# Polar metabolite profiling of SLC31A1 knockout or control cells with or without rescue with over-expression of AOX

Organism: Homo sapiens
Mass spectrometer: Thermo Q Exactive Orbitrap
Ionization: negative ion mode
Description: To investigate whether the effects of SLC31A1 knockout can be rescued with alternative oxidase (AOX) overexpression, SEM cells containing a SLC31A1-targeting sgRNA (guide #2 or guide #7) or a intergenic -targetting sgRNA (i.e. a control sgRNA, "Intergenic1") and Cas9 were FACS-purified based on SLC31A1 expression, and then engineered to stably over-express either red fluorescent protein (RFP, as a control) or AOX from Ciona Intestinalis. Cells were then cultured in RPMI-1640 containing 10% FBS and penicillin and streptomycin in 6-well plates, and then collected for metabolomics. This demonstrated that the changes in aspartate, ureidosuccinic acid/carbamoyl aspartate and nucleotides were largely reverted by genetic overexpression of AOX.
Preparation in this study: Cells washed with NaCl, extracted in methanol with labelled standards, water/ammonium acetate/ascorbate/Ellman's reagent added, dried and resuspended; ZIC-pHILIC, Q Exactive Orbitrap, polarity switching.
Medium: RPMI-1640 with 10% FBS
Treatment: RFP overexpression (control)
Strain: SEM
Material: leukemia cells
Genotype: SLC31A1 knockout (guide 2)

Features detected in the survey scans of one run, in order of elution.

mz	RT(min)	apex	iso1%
124.004	6.76	1.5e5	-
657.037	6.76	1.4e5	-
557.021	6.76	1.4e5	-
556.983	6.76	1.4e5	-
226.009	6.76	7.9e4	-
363.039	6.78	6.5e5	-
159.011	6.78	5.9e5	-
318.052	6.78	4.2e5	-
594.980	6.78	3.6e5	27
202.041	6.78	3.5e5	-
235.046	6.78	3.3e5	-
169.015	6.78	3.3e5	-
588.992	6.78	3.2e5	-
361.023	6.78	2.9e5	-
141.019	6.78	2.4e5	-
417.069	6.78	2.3e5	-
317.052	6.78	1.8e5	-
362.043	6.78	1.8e5	-
231.014	6.78	1.8e5	-
126.020	6.78	1.7e5	-
359.062	6.78	1.6e5	-
280.104	6.78	1.6e5	-
147.050	6.78	1.5e5	-
329.052	6.78	1.2e5	-
244.974	6.78	1.0e5	-
277.976	6.78	9.6e4	-
277.145	6.78	8.9e4	-
288.043	6.80	1.0e5	-
112.988	6.81	7.6e5	-
275.022	6.81	6.6e5	-
587.996	6.81	5.6e5	-
71.014	6.81	5.2e5	-
76.012	6.81	3.8e5	-
72.993	6.81	2.8e5	-
289.056	6.81	2.7e5	-
291.008	6.81	1.9e5	-
157.014	6.81	1.6e5	-
353.037	6.81	1.6e5	-
220.083	6.81	1.5e5	-
121.039	6.81	1.1e5	-
776.964	6.81	1.1e5	-
127.997	6.81	9.6e4	-
382.989	6.81	9.3e4	-
296.477	6.81	8.5e4	-
274.025	6.83	2.1e5	-
425.057	6.83	1.3e5	-
406.994	6.83	9.5e4	-
335.063	6.83	1.0e6	22
161.009	6.83	1.0e6	-
189.041	6.83	4.2e5	-
275.004	6.83	4.2e5	-
377.073	6.83	3.2e5	-
167.005	6.83	2.9e5	-
288.918	6.83	2.4e5	-
116.007	6.83	2.2e5	-
304.068	6.83	2.1e5	-
593.960	6.83	2.0e5	-
157.026	6.83	1.9e5	-
237.062	6.83	1.9e5	-
320.063	6.83	1.8e5	-
151.026	6.83	1.8e5	-
294.994	6.83	1.7e5	-
324.066	6.83	1.7e5	-
393.038	6.83	1.6e5	-
185.009	6.83	1.5e5	-
518.963	6.83	1.4e5	-
201.982	6.83	1.4e5	-
782.952	6.83	1.4e5	-
315.072	6.83	1.2e5	-
313.057	6.83	1.2e5	-
274.057	6.83	1.0e5	-
245.982	6.83	9.3e4	-
244.008	6.83	8.2e4	-
371.063	6.83	8.0e4	-
298.003	6.83	7.1e4	-
523.075	6.85	7.9e4	-
85.030	6.86	1.2e6	-
116.072	6.86	1.1e6	-
381.991	6.86	2.8e5	-
315.036	6.86	2.6e5	-
137.105	6.86	2.3e5	-
307.068	6.86	2.1e5	-
365.011	6.86	2.1e5	-
176.028	6.86	2.1e5	-
139.999	6.86	2.0e5	-
385.053	6.86	2.0e5	-
115.040	6.86	1.9e5	-
73.029	6.86	1.8e5	-
125.002	6.86	1.6e5	-
164.028	6.86	1.5e5	-
131.024	6.86	1.4e5	-
112.012	6.86	1.4e5	-
165.067	6.86	1.3e5	-
130.999	6.86	1.2e5	-
124.988	6.86	1.1e5	-
100.012	6.86	1.1e5	-
381.970	6.86	9.7e4	-
424.579	6.86	9.4e4	-
153.067	6.86	9.2e4	-
285.025	6.86	7.3e4	-
290.033	6.88	1.6e5	-
192.023	6.88	1.6e6	-
380.987	6.88	1.2e6	-
384.051	6.88	7.8e5	-
319.068	6.88	5.0e5	-
152.996	6.88	4.9e5	-
322.004	6.88	4.8e5	-
116.035	6.88	3.4e5	-
289.038	6.88	2.4e5	-
156.996	6.88	1.3e5	-
242.177	6.88	1.2e5	-
608.978	6.88	1.1e5	-
91.029	6.88	1.0e5	-
270.102	6.88	8.9e4	-
221.031	6.88	8.9e4	-
315.018	6.88	7.9e4	-
389.053	6.88	7.4e4	-
241.021	6.90	4.3e5	-
122.086	6.91	1.1e6	-
121.030	6.91	8.5e5	-
193.024	6.91	3.9e5	-
245.030	6.91	3.5e5	-
369.003	6.91	3.4e5	-
234.034	6.91	2.1e5	-
199.025	6.91	1.9e5	-
278.013	6.91	1.6e5	-
423.059	6.91	1.6e5	-
273.073	6.91	1.5e5	-
118.030	6.91	1.5e5	-
113.036	6.91	1.4e5	-
319.988	6.91	1.3e5	-
171.067	6.91	1.3e5	-
322.981	6.91	9.4e4	-
309.083	6.91	7.5e4	-
278.060	6.91	7.3e4	-
390.037	6.93	1.2e6	-
409.044	6.93	3.0e5	-
377.054	6.93	1.1e5	-
373.022	6.93	7.1e4	-
289.029	6.93	1.4e6	-
305.052	6.93	6.3e5	-
334.023	6.93	3.5e5	-
245.040	6.93	2.6e5	-
200.057	6.93	2.0e5	-
203.056	6.93	1.8e5	-
114.020	6.93	1.5e5	-
405.069	6.93	1.5e5	-
155.035	6.93	1.4e5	-
405.029	6.93	1.3e5	-
112.999	6.93	1.2e5	-
153.947	6.93	9.6e4	-
418.072	6.93	7.4e4	-
505.065	6.93	7.2e4	-
230.011	6.96	1.0e6	-
217.036	6.96	5.8e5	-
71.014	6.96	5.5e5	-
122.025	6.96	5.2e5	-
275.997	6.96	5.0e5	-
150.002	6.96	3.9e5	-
137.036	6.96	2.7e5	-
197.031	6.96	2.6e5	-
139.005	6.96	1.9e5	-
433.062	6.96	1.5e5	-
329.052	6.96	8.6e4	-
579.002	6.96	7.1e4	-
351.012	6.98	7.5e5	-
275.041	6.98	7.0e5	-
231.051	6.98	5.8e5	-
368.011	6.98	5.4e5	-
283.265	6.98	2.3e5	-
183.988	6.98	1.9e5	-
213.041	6.98	1.8e5	-
503.050	6.98	1.7e5	-
148.034	6.98	1.7e5	-
256.237	6.98	1.5e5	-
197.978	6.98	1.3e5	-
465.070	6.98	1.3e5	-
124.040	6.98	1.1e5	-
129.014	6.98	1.0e5	-
254.016	6.98	9.8e4	-
535.112	6.98	9.8e4	-
173.046	6.98	9.3e4	-
293.176	6.98	9.0e4	-
493.065	6.98	8.6e4	-
408.047	6.98	7.8e4	-
277.000	6.98	7.5e4	-
495.063	7.00	1.2e5	-
389.091	7.00	1.1e5	-
431.065	7.00	9.4e4	-
141.020	7.01	6.0e5	-
215.020	7.01	5.0e5	-
397.042	7.01	3.1e5	28
159.030	7.01	3.0e5	-
182.995	7.01	2.8e5	-
228.997	7.01	1.7e5	-
174.041	7.01	1.5e5	-
97.030	7.01	7.9e4	-
185.969	7.01	7.1e4	-
112.988	7.03	6.8e5	-
193.036	7.03	3.4e5	-
266.060	7.03	1.3e5	-
343.068	7.03	1.2e5	-
153.031	7.03	1.1e5	-
129.024	7.03	1.0e5	-
233.067	7.03	9.3e4	-
142.051	7.03	8.8e4	-
269.031	7.03	8.7e4	-
431.095	7.03	8.6e4	-
243.032	7.05	7.6e4	-
111.009	7.06	1.6e6	-
265.057	7.06	1.3e6	-
120.070	7.06	6.4e5	-
115.059	7.06	3.6e5	-
125.025	7.06	2.5e5	-
271.046	7.06	2.4e5	-
454.093	7.06	1.4e5	27
264.070	7.06	8.4e4	-
485.078	7.06	8.1e4	-
87.009	7.08	9.5e5	-
113.024	7.08	5.8e5	-
242.029	7.08	5.3e5	-
286.920	7.08	3.6e5	-
261.075	7.08	2.1e5	-
349.078	7.08	1.9e5	-
96.009	7.08	1.6e5	-
352.016	7.08	1.3e5	-
197.995	7.08	1.2e5	-
143.072	7.08	9.6e4	-
201.088	7.08	7.4e4	-
286.062	7.10	9.5e4	-
279.073	7.10	8.8e4	-
453.089	7.10	6.9e5	-
460.078	7.10	4.6e5	-
287.058	7.10	4.5e5	-
365.036	7.10	3.7e5	-
183.030	7.10	3.6e5	-
189.022	7.10	3.3e5	-
462.078	7.10	3.1e5	-
294.055	7.10	2.7e5	-
530.121	7.10	1.9e5	-
306.036	7.10	1.8e5	-
199.991	7.10	1.6e5	-
144.030	7.10	1.5e5	-
212.003	7.10	1.2e5	-
244.055	7.10	9.7e4	-
477.069	7.10	9.3e4	-
410.058	7.10	7.1e4	-
151.061	7.13	4.4e5	-
157.124	7.13	3.6e5	-
143.035	7.13	2.6e5	-
221.031	7.13	2.4e5	-
475.070	7.13	1.4e5	-
225.041	7.13	1.4e5	-
109.041	7.13	1.3e5	-
471.100	7.13	1.3e5	-
201.982	7.13	1.3e5	-
563.109	7.13	1.1e5	18
154.048	7.13	7.9e4	-
157.026	7.13	7.9e4	-
375.057	7.13	7.3e4	-
181.015	7.13	7.3e4	-
295.056	7.13	7.2e4	-
263.066	7.15	5.8e5	-
201.041	7.15	9.9e5	-
164.989	7.15	7.0e5	-
141.020	7.15	7.0e5	-
113.024	7.15	5.8e5	-
469.084	7.15	2.1e5	-
279.036	7.15	1.3e5	-
260.054	7.15	1.3e5	-
241.036	7.15	1.1e5	-
185.046	7.15	1.1e5	-
254.016	7.15	8.5e4	-
364.040	7.15	7.3e4	-
243.051	7.18	8.7e5	-
153.020	7.18	6.5e5	-
143.108	7.18	2.4e5	-
199.171	7.18	1.6e5	-
137.025	7.18	1.6e5	-
153.990	7.18	1.5e5	-
545.113	7.18	1.1e5	-
106.023	7.20	1.3e6	-
170.994	7.20	4.5e5	-
187.098	7.20	1.9e5	-
261.050	7.20	1.8e5	-
171.139	7.20	1.7e5	-
237.125	7.20	1.5e5	-
197.977	7.20	1.3e5	-
105.048	7.20	1.3e5	-
198.986	7.20	1.3e5	-
101.061	7.20	9.8e4	-
135.945	7.20	8.9e4	-
218.036	7.23	1.5e6	-
187.025	7.23	6.1e5	-
374.079	7.23	4.0e5	-
487.095	7.23	3.1e5	-
107.024	7.23	3.0e5	-
105.016	7.23	2.5e5	-
214.036	7.23	2.2e5	-
135.057	7.23	1.4e5	-
104.991	7.23	1.3e5	-
227.202	7.23	1.1e5	-
143.072	7.23	9.9e4	-
573.092	7.23	8.5e4	-
99.020	7.23	8.1e4	-
153.947	7.23	7.9e4	-
531.117	7.25	7.0e5	27
425.058	7.25	1.8e5	28
303.072	7.25	1.1e5	-
460.902	7.25	7.9e4	-
190.094	7.25	1.5e6	-
305.033	7.25	1.4e6	-
206.031	7.25	1.4e6	-
180.067	7.25	1.3e6	-
87.009	7.25	1.1e6	-
259.046	7.25	7.8e5	-
233.048	7.25	6.4e5	6
304.038	7.25	3.8e5	-
320.044	7.25	3.5e5	-
476.086	7.25	3.3e5	28
297.047	7.25	3.3e5	-
105.023	7.25	2.1e5	-
323.044	7.25	2.0e5	-
232.052	7.25	1.7e5	-
253.003	7.25	1.5e5	-
251.041	7.25	1.5e5	-
458.903	7.25	1.4e5	-
475.090	7.25	1.3e5	-
291.054	7.25	1.2e5	-
263.058	7.25	1.0e5	-
109.029	7.25	1.0e5	-
205.036	7.25	9.6e4	-
202.044	7.25	9.6e4	-
503.086	7.25	8.3e4	-
221.067	7.25	8.1e4	-
301.069	7.25	8.0e4	-
248.078	7.25	7.9e4	-
149.046	7.28	7.3e5	-
479.085	7.28	3.1e5	-
181.070	7.28	1.8e5	-
393.068	7.28	1.5e5	-
189.091	7.28	1.2e5	-
449.057	7.28	1.1e5	-
129.092	7.28	1.0e5	-
167.035	7.28	8.4e4	-
157.051	7.28	8.4e4	-
467.069	7.28	8.0e4	-
495.064	7.28	7.5e4	-
547.113	7.28	7.2e4	-
183.000	7.30	5.3e5	-
345.084	7.30	4.1e5	-
165.020	7.30	3.7e5	-
261.076	7.30	1.5e5	-
593.119	7.30	1.3e5	-
216.015	7.30	1.2e5	-
121.041	7.30	1.1e5	-
174.041	7.30	9.4e4	-
181.015	7.30	9.1e4	-
156.996	7.30	8.7e4	-
225.004	7.30	8.3e4	-
207.034	7.30	8.2e4	-
200.986	7.30	8.2e4	-
347.026	7.30	8.2e4	-
131.017	7.30	7.7e4	-
103.040	7.30	7.6e4	-
76.970	7.33	3.7e5	-
258.034	7.33	1.7e5	-
127.040	7.33	1.5e5	-
118.015	7.33	1.2e5	-
132.030	7.33	9.3e4	-
169.008	7.33	7.8e4	-
162.041	7.35	8.3e5	-
113.024	7.35	4.8e5	-
95.980	7.35	2.0e5	-
130.051	7.35	1.4e5	-
109.041	7.35	1.3e5	-
784.156	7.35	1.2e5	-
398.059	7.35	1.1e5	-
157.087	7.35	9.2e4	-
112.040	7.35	7.4e4	-
131.018	7.38	1.9e5	-
575.108	7.38	1.5e5	-
474.087	7.38	1.4e5	-
406.044	7.38	1.4e5	-
154.996	7.38	8.7e4	-
136.994	7.38	8.5e4	-
276.073	7.38	7.5e4	-
112.988	7.40	7.0e5	-
401.057	7.40	2.0e5	-
154.003	7.40	1.5e5	-
197.995	7.40	1.2e5	-
168.013	7.40	9.1e4	-
433.064	7.40	8.8e4	-
233.067	7.40	7.6e4	-
102.020	7.43	3.8e5	-
110.025	7.43	2.7e5	-
129.056	7.43	1.2e5	-
347.062	7.43	1.0e5	-
176.020	7.43	9.9e4	-
505.065	7.43	9.6e4	-
